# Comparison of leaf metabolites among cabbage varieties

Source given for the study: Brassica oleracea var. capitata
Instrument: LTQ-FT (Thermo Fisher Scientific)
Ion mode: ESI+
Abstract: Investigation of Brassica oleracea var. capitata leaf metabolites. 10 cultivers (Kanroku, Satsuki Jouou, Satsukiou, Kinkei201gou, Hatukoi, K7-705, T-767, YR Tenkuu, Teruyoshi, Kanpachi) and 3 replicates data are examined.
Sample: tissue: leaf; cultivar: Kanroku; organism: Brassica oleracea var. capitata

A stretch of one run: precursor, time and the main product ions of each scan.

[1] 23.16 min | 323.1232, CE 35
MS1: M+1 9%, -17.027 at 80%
Masse 305.949, Int. 100 / Masse 306.967, Int. 6

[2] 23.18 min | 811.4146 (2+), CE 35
Masse 666.135, Int. 14 / Masse 680.124, Int. 65 / Masse 681.011, Int. 14 / Masse 722.689, Int. 16 / Masse 728.100, Int. 8 / Masse 736.292, Int. 39 / Masse 736.964, Int. 100 / Masse 788.526, Int. 18 / Masse 793.117, Int. 6 / Masse 794.047, Int. 12 / Masse 1066.479, Int. 7 / Masse 1164.573, Int. 17 / Masse 1165.609, Int. 18 / Masse 1221.595, Int. 7

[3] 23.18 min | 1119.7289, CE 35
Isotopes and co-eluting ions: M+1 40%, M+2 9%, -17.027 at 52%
Masse 599.082, Int. 27 / Masse 608.444, Int. 21 / Masse 667.506, Int. 63 / Masse 748.711, Int. 43 / Masse 837.565, Int. 29 / Masse 888.073, Int. 44 / Masse 957.330, Int. 97 / Masse 1055.831, Int. 18 / Masse 1083.433, Int. 30 / Masse 1101.044, Int. 100

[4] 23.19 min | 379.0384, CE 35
Masse 309.996, Int. 30 / Masse 310.963, Int. 100

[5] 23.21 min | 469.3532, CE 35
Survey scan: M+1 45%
Masse 340.265, Int. 25 / Masse 357.168, Int. 34 / Masse 369.291, Int. 24 / Masse 379.227, Int. 41 / Masse 387.195, Int. 26 / Masse 388.714, Int. 28 / Masse 412.962, Int. 39 / Masse 433.099, Int. 43 / Masse 447.320, Int. 22 / Masse 451.178, Int. 100 / Masse 452.325, Int. 31 / Masse 455.289, Int. 24 / Masse 460.074, Int. 86 / Masse 460.750, Int. 29

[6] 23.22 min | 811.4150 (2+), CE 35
Masse 666.127, Int. 12 / Masse 680.211, Int. 50 / Masse 722.320, Int. 6 / Masse 722.927, Int. 6 / Masse 736.598, Int. 100 / Masse 737.471, Int. 18 / Masse 788.104, Int. 15 / Masse 788.940, Int. 5 / Masse 801.764, Int. 5 / Masse 1065.518, Int. 6 / Masse 1164.511, Int. 14 / Masse 1165.510, Int. 12 / Masse 1221.552, Int. 5 / Masse 1222.541, Int. 5

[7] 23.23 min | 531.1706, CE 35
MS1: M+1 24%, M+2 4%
Masse 175.141, Int. 14 / Masse 207.143, Int. 87 / Masse 351.169, Int. 25 / Masse 369.016, Int. 100

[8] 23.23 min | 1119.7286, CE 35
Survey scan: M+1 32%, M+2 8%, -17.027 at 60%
Masse 704.280, Int. 22 / Masse 747.043, Int. 41 / Masse 925.333, Int. 48 / Masse 957.320, Int. 100 / Masse 1055.465, Int. 55 / Masse 1091.577, Int. 18

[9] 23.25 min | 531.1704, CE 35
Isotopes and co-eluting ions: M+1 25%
Masse 175.168, Int. 16 / Masse 207.137, Int. 100 / Masse 351.060, Int. 37 / Masse 369.144, Int. 93

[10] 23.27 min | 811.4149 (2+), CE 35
Masse 666.007, Int. 12 / Masse 680.082, Int. 46 / Masse 680.941, Int. 14 / Masse 722.654, Int. 12 / Masse 728.273, Int. 7 / Masse 736.636, Int. 100 / Masse 737.447, Int. 21 / Masse 788.169, Int. 19 / Masse 793.678, Int. 6 / Masse 1164.515, Int. 16 / Masse 1165.524, Int. 13 / Masse 1166.545, Int. 6 / Masse 1221.685, Int. 5 / Masse 1222.634, Int. 5

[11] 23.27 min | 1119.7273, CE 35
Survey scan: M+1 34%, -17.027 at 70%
Masse 402.176, Int. 40 / Masse 786.541, Int. 16 / Masse 921.213, Int. 100

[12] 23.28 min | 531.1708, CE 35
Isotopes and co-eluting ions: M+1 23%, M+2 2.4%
Masse 175.104, Int. 17 / Masse 207.103, Int. 100 / Masse 351.120, Int. 36 / Masse 368.995, Int. 100

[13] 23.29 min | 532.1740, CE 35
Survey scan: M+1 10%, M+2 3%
Masse 175.085, Int. 7 / Masse 207.090, Int. 75 / Masse 208.187, Int. 51 / Masse 351.038, Int. 14 / Masse 352.083, Int. 32 / Masse 369.061, Int. 40 / Masse 370.059, Int. 100

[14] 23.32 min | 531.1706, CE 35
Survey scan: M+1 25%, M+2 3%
Masse 175.163, Int. 14 / Masse 207.094, Int. 100 / Masse 351.065, Int. 32 / Masse 369.104, Int. 92

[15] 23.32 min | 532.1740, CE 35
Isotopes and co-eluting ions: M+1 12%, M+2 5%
Masse 175.049, Int. 10 / Masse 176.052, Int. 5 / Masse 207.097, Int. 92 / Masse 208.189, Int. 65 / Masse 292.201, Int. 4 / Masse 351.127, Int. 17 / Masse 352.087, Int. 38 / Masse 369.138, Int. 58 / Masse 370.028, Int. 100

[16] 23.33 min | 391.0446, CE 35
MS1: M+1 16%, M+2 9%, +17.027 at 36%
Masse 149.088, Int. 25 / Masse 162.140, Int. 57 / Masse 167.016, Int. 4 / Masse 278.882, Int. 11 / Masse 310.755, Int. 100 / Masse 373.308, Int. 7 / Masse 374.239, Int. 6

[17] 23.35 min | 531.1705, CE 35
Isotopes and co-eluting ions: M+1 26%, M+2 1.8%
Masse 175.123, Int. 14 / Masse 207.088, Int. 98 / Masse 351.104, Int. 30 / Masse 368.981, Int. 100

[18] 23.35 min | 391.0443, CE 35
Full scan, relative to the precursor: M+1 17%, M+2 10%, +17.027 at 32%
Masse 130.111, Int. 100 / Masse 149.137, Int. 8 / Masse 162.104, Int. 42 / Masse 310.708, Int. 80 / Masse 374.257, Int. 5

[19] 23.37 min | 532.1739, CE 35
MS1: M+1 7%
Masse 175.171, Int. 9 / Masse 176.112, Int. 4 / Masse 207.079, Int. 80 / Masse 208.163, Int. 59 / Masse 351.014, Int. 14 / Masse 352.127, Int. 36 / Masse 369.075, Int. 38 / Masse 370.015, Int. 100

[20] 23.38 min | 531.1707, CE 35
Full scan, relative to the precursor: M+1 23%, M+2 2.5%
Masse 175.139, Int. 18 / Masse 207.089, Int. 100 / Masse 351.101, Int. 34 / Masse 369.014, Int. 92

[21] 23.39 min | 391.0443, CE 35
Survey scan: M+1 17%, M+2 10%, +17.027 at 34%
Masse 130.114, Int. 100 / Masse 149.137, Int. 11 / Masse 162.032, Int. 37 / Masse 278.702, Int. 4 / Masse 310.839, Int. 76 / Masse 374.259, Int. 11

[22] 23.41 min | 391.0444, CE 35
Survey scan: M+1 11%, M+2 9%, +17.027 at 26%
Masse 130.119, Int. 100 / Masse 149.157, Int. 21 / Masse 162.063, Int. 40 / Masse 245.254, Int. 8 / Masse 310.252, Int. 13 / Masse 310.901, Int. 63 / Masse 373.097, Int. 4 / Masse 374.177, Int. 23

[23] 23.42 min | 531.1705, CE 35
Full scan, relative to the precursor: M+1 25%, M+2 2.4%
Masse 175.131, Int. 14 / Masse 207.119, Int. 100 / Masse 351.030, Int. 38 / Masse 369.119, Int. 99

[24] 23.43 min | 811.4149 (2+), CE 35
Masse 666.147, Int. 13 / Masse 679.820, Int. 35 / Masse 680.522, Int. 48 / Masse 722.688, Int. 17 / Masse 736.359, Int. 66 / Masse 736.989, Int. 100 / Masse 787.823, Int. 13 / Masse 788.580, Int. 22 / Masse 793.227, Int. 10 / Masse 801.818, Int. 9 / Masse 1065.475, Int. 7 / Masse 1164.526, Int. 24 / Masse 1165.552, Int. 17 / Masse 1221.584, Int. 9

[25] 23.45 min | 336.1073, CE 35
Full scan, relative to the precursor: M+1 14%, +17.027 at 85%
Masse 160.073, Int. 100

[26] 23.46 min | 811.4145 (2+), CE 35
Masse 666.045, Int. 9 / Masse 680.107, Int. 47 / Masse 680.897, Int. 7 / Masse 722.587, Int. 11 / Masse 736.568, Int. 100 / Masse 737.384, Int. 16 / Masse 787.882, Int. 11 / Masse 788.586, Int. 12 / Masse 793.239, Int. 8 / Masse 793.962, Int. 5 / Masse 1065.422, Int. 5 / Masse 1164.500, Int. 17 / Masse 1165.556, Int. 9 / Masse 1221.591, Int. 5

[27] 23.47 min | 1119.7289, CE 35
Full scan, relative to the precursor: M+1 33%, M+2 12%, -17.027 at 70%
Masse 340.316, Int. 17 / Masse 440.335, Int. 41 / Masse 643.094, Int. 46 / Masse 647.309, Int. 26 / Masse 650.313, Int. 70 / Masse 669.549, Int. 13 / Masse 814.182, Int. 100 / Masse 876.598, Int. 54 / Masse 895.113, Int. 19 / Masse 956.267, Int. 96 / Masse 990.311, Int. 52 / Masse 1033.004, Int. 48 / Masse 1042.289, Int. 18

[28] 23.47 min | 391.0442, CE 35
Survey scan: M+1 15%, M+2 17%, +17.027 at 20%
Masse 130.084, Int. 96 / Masse 149.149, Int. 100 / Masse 162.122, Int. 45 / Masse 166.992, Int. 15 / Masse 245.156, Int. 10 / Masse 260.899, Int. 5 / Masse 278.785, Int. 18 / Masse 310.382, Int. 23 / Masse 311.023, Int. 55 / Masse 347.114, Int. 6 / Masse 373.200, Int. 10 / Masse 374.203, Int. 37

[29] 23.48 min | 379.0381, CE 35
Masse 309.986, Int. 32 / Masse 310.978, Int. 100

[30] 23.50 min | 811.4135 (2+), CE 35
Masse 666.136, Int. 14 / Masse 679.751, Int. 20 / Masse 680.500, Int. 31 / Masse 722.680, Int. 14 / Masse 728.335, Int. 5 / Masse 736.616, Int. 100 / Masse 737.424, Int. 19 / Masse 788.091, Int. 22 / Masse 793.519, Int. 10 / Masse 1065.524, Int. 8 / Masse 1066.522, Int. 5 / Masse 1164.548, Int. 16 / Masse 1165.568, Int. 10 / Masse 1221.540, Int. 6

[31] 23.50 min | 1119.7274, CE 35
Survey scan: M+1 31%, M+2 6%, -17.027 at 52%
Masse 488.528, Int. 45 / Masse 681.112, Int. 24 / Masse 795.171, Int. 37 / Masse 847.454, Int. 24 / Masse 864.020, Int. 29 / Masse 955.887, Int. 14 / Masse 957.532, Int. 73 / Masse 962.786, Int. 37 / Masse 972.224, Int. 46 / Masse 973.697, Int. 69 / Masse 1001.018, Int. 100 / Masse 1023.477, Int. 37 / Masse 1055.043, Int. 35 / Masse 1083.672, Int. 66

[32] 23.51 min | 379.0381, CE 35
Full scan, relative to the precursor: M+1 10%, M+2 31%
Masse 309.986, Int. 31 / Masse 310.953, Int. 100

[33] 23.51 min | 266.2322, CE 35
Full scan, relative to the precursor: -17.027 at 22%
Masse 166.077, Int. 11 / Masse 167.130, Int. 7 / Masse 174.135, Int. 7 / Masse 202.035, Int. 40 / Masse 223.082, Int. 5 / Masse 237.966, Int. 100 / Masse 250.976, Int. 22

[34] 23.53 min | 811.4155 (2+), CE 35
Masse 666.518, Int. 13 / Masse 679.805, Int. 21 / Masse 680.414, Int. 41 / Masse 723.074, Int. 14 / Masse 736.350, Int. 44 / Masse 737.073, Int. 100 / Masse 788.183, Int. 23 / Masse 788.932, Int. 10 / Masse 794.044, Int. 8 / Masse 1065.423, Int. 6 / Masse 1066.505, Int. 7 / Masse 1164.581, Int. 13 / Masse 1165.574, Int. 18 / Masse 1222.521, Int. 7

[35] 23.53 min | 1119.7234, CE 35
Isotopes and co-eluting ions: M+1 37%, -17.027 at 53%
Masse 739.354, Int. 27 / Masse 842.954, Int. 34 / Masse 877.292, Int. 6 / Masse 939.266, Int. 18 / Masse 957.268, Int. 100 / Masse 989.940, Int. 9 / Masse 1005.249, Int. 7 / Masse 1055.334, Int. 16 / Masse 1078.529, Int. 15 / Masse 1085.082, Int. 47 / Masse 1091.865, Int. 16 / Masse 1101.521, Int. 7 / Masse 1116.702, Int. 15

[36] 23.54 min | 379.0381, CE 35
Masse 310.141, Int. 40 / Masse 311.032, Int. 100

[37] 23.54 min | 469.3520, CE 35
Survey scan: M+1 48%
Masse 170.028, Int. 24 / Masse 337.132, Int. 30 / Masse 340.105, Int. 28 / Masse 378.765, Int. 33 / Masse 389.104, Int. 100 / Masse 405.303, Int. 24 / Masse 406.983, Int. 13 / Masse 407.882, Int. 13 / Masse 412.674, Int. 33 / Masse 419.818, Int. 27 / Masse 420.991, Int. 50 / Masse 422.879, Int. 23 / Masse 446.719, Int. 20 / Masse 451.117, Int. 42

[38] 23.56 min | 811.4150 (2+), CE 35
Masse 665.829, Int. 13 / Masse 666.564, Int. 10 / Masse 679.770, Int. 26 / Masse 680.395, Int. 42 / Masse 681.076, Int. 13 / Masse 722.712, Int. 22 / Masse 736.348, Int. 77 / Masse 737.014, Int. 100 / Masse 788.183, Int. 28 / Masse 793.083, Int. 11 / Masse 1065.470, Int. 11 / Masse 1164.480, Int. 24 / Masse 1165.577, Int. 20 / Masse 1221.633, Int. 10

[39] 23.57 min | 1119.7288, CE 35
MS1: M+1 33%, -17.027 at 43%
Masse 729.472, Int. 48 / Masse 760.899, Int. 36 / Masse 788.308, Int. 43 / Masse 796.364, Int. 29 / Masse 805.276, Int. 55 / Masse 810.980, Int. 20 / Masse 828.216, Int. 12 / Masse 889.610, Int. 17 / Masse 896.038, Int. 27 / Masse 938.165, Int. 65 / Masse 939.450, Int. 27 / Masse 957.229, Int. 80 / Masse 1031.482, Int. 72 / Masse 1091.889, Int. 100

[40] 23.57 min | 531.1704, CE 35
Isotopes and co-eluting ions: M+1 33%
Masse 175.140, Int. 19 / Masse 207.095, Int. 100 / Masse 351.019, Int. 34 / Masse 369.121, Int. 100

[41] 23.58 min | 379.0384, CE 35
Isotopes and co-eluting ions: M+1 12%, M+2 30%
Masse 309.996, Int. 30 / Masse 310.977, Int. 100

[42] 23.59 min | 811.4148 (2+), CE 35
Masse 666.094, Int. 13 / Masse 680.205, Int. 58 / Masse 722.616, Int. 13 / Masse 736.624, Int. 100 / Masse 737.491, Int. 18 / Masse 788.093, Int. 20 / Masse 793.507, Int. 8 / Masse 801.898, Int. 5 / Masse 1065.421, Int. 7 / Masse 1066.508, Int. 5 / Masse 1164.593, Int. 13 / Masse 1165.612, Int. 10 / Masse 1221.609, Int. 6 / Masse 1222.555, Int. 4

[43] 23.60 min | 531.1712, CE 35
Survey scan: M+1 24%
Masse 175.132, Int. 19 / Masse 207.130, Int. 91 / Masse 291.223, Int. 4 / Masse 351.015, Int. 27 / Masse 369.106, Int. 100

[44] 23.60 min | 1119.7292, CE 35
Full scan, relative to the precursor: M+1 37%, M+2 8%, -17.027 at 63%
Masse 484.123, Int. 54 / Masse 486.133, Int. 60 / Masse 653.203, Int. 39 / Masse 720.920, Int. 63 / Masse 798.567, Int. 18 / Masse 809.892, Int. 42 / Masse 827.431, Int. 32 / Masse 956.789, Int. 25 / Masse 990.523, Int. 52 / Masse 1021.807, Int. 22 / Masse 1055.628, Int. 88 / Masse 1069.680, Int. 100

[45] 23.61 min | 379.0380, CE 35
Masse 309.987, Int. 32 / Masse 310.963, Int. 100

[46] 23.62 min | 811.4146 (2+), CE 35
Masse 665.886, Int. 7 / Masse 666.562, Int. 9 / Masse 679.772, Int. 22 / Masse 680.438, Int. 37 / Masse 722.659, Int. 12 / Masse 736.594, Int. 100 / Masse 737.423, Int. 19 / Masse 788.133, Int. 24 / Masse 801.687, Int. 6 / Masse 994.554, Int. 6 / Masse 1065.476, Int. 8 / Masse 1164.583, Int. 18 / Masse 1165.591, Int. 10 / Masse 1221.634, Int. 6

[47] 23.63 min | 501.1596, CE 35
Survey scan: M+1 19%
Masse 145.146, Int. 6 / Masse 177.058, Int. 99 / Masse 321.135, Int. 28 / Masse 338.991, Int. 100

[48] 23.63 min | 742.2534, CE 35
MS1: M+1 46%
Masse 319.235, Int. 30 / Masse 500.923, Int. 58 / Masse 562.460, Int. 34 / Masse 578.345, Int. 43 / Masse 579.248, Int. 31 / Masse 587.332, Int. 32 / Masse 606.150, Int. 53 / Masse 607.352, Int. 82 / Masse 611.938, Int. 65 / Masse 626.823, Int. 57 / Masse 655.708, Int. 98 / Masse 684.041, Int. 50 / Masse 723.866, Int. 100 / Masse 724.602, Int. 55

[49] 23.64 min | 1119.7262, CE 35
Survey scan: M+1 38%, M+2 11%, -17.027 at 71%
Masse 715.448, Int. 22 / Masse 795.294, Int. 38 / Masse 828.289, Int. 25 / Masse 963.000, Int. 19 / Masse 1083.338, Int. 100 / Masse 1091.844, Int. 27 / Masse 1101.458, Int. 41

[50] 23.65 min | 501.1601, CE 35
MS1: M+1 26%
Masse 145.135, Int. 5 / Masse 177.090, Int. 100 / Masse 321.029, Int. 30 / Masse 339.007, Int. 94

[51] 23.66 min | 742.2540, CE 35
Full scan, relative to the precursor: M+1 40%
Masse 210.139, Int. 13 / Masse 339.213, Int. 61 / Masse 449.184, Int. 17 / Masse 501.097, Int. 100 / Masse 599.473, Int. 18 / Masse 600.610, Int. 17 / Masse 606.263, Int. 21 / Masse 607.390, Int. 22 / Masse 643.389, Int. 19 / Masse 644.329, Int. 38 / Masse 647.078, Int. 60 / Masse 653.519, Int. 25 / Masse 693.270, Int. 46 / Masse 716.700, Int. 26

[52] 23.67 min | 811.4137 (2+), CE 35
Masse 666.102, Int. 20 / Masse 680.096, Int. 69 / Masse 681.014, Int. 14 / Masse 723.145, Int. 12 / Masse 736.365, Int. 54 / Masse 737.006, Int. 100 / Masse 788.186, Int. 26 / Masse 788.980, Int. 7 / Masse 793.688, Int. 10 / Masse 1065.504, Int. 8 / Masse 1164.550, Int. 14 / Masse 1165.581, Int. 17 / Masse 1221.654, Int. 6 / Masse 1222.540, Int. 7

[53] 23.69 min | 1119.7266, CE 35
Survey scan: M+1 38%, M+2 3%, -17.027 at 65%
Masse 682.248, Int. 20 / Masse 735.595, Int. 43 / Masse 787.899, Int. 15 / Masse 811.529, Int. 83 / Masse 828.464, Int. 8 / Masse 910.374, Int. 27 / Masse 916.507, Int. 17 / Masse 962.639, Int. 9 / Masse 1009.166, Int. 14 / Masse 1054.947, Int. 65 / Masse 1091.960, Int. 100 / Masse 1092.636, Int. 11 / Masse 1101.529, Int. 42 / Masse 1102.578, Int. 12

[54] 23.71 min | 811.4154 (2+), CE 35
Masse 666.136, Int. 14 / Masse 679.795, Int. 23 / Masse 680.491, Int. 33 / Masse 722.678, Int. 12 / Masse 727.769, Int. 6 / Masse 736.589, Int. 100 / Masse 737.458, Int. 19 / Masse 788.088, Int. 20 / Masse 789.046, Int. 7 / Masse 793.151, Int. 7 / Masse 794.095, Int. 6 / Masse 1065.441, Int. 8 / Masse 1164.526, Int. 14 / Masse 1165.612, Int. 11

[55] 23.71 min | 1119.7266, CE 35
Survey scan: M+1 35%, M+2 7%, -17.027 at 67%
Masse 810.649, Int. 17 / Masse 824.220, Int. 13 / Masse 891.372, Int. 15 / Masse 911.362, Int. 16 / Masse 956.543, Int. 49 / Masse 957.300, Int. 99 / Masse 1031.643, Int. 94 / Masse 1035.313, Int. 100 / Masse 1081.858, Int. 15

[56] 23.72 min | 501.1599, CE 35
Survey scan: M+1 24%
Masse 145.149, Int. 5 / Masse 177.063, Int. 100 / Masse 321.152, Int. 28 / Masse 339.118, Int. 89

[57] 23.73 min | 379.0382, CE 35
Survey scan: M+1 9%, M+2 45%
Masse 310.122, Int. 39 / Masse 311.038, Int. 100

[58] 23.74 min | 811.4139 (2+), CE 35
Masse 666.056, Int. 11 / Masse 679.721, Int. 20 / Masse 680.505, Int. 34 / Masse 722.665, Int. 13 / Masse 736.640, Int. 100 / Masse 737.444, Int. 26 / Masse 787.841, Int. 7 / Masse 788.635, Int. 14 / Masse 794.041, Int. 8 / Masse 801.741, Int. 6 / Masse 1065.447, Int. 7 / Masse 1066.502, Int. 6 / Masse 1164.562, Int. 13 / Masse 1165.508, Int. 11

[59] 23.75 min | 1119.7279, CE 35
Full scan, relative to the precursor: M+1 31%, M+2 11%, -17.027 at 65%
Masse 491.269, Int. 22 / Masse 512.429, Int. 100 / Masse 677.552, Int. 17 / Masse 725.294, Int. 35 / Masse 753.557, Int. 38 / Masse 795.531, Int. 24 / Masse 845.645, Int. 14 / Masse 877.647, Int. 46 / Masse 957.292, Int. 39 / Masse 990.664, Int. 17 / Masse 1006.539, Int. 38 / Masse 1012.445, Int. 28 / Masse 1075.932, Int. 21

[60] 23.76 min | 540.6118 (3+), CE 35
Masse 348.543, Int. 16 / Masse 404.277, Int. 8 / Masse 406.320, Int. 10 / Masse 427.219, Int. 14 / Masse 444.990, Int. 7 / Masse 447.134, Int. 15 / Masse 473.469, Int. 9 / Masse 496.965, Int. 11 / Masse 517.930, Int. 8 / Masse 522.369, Int. 25 / Masse 523.322, Int. 11 / Masse 736.416, Int. 100 / Masse 745.501, Int. 31 / Masse 868.994, Int. 9
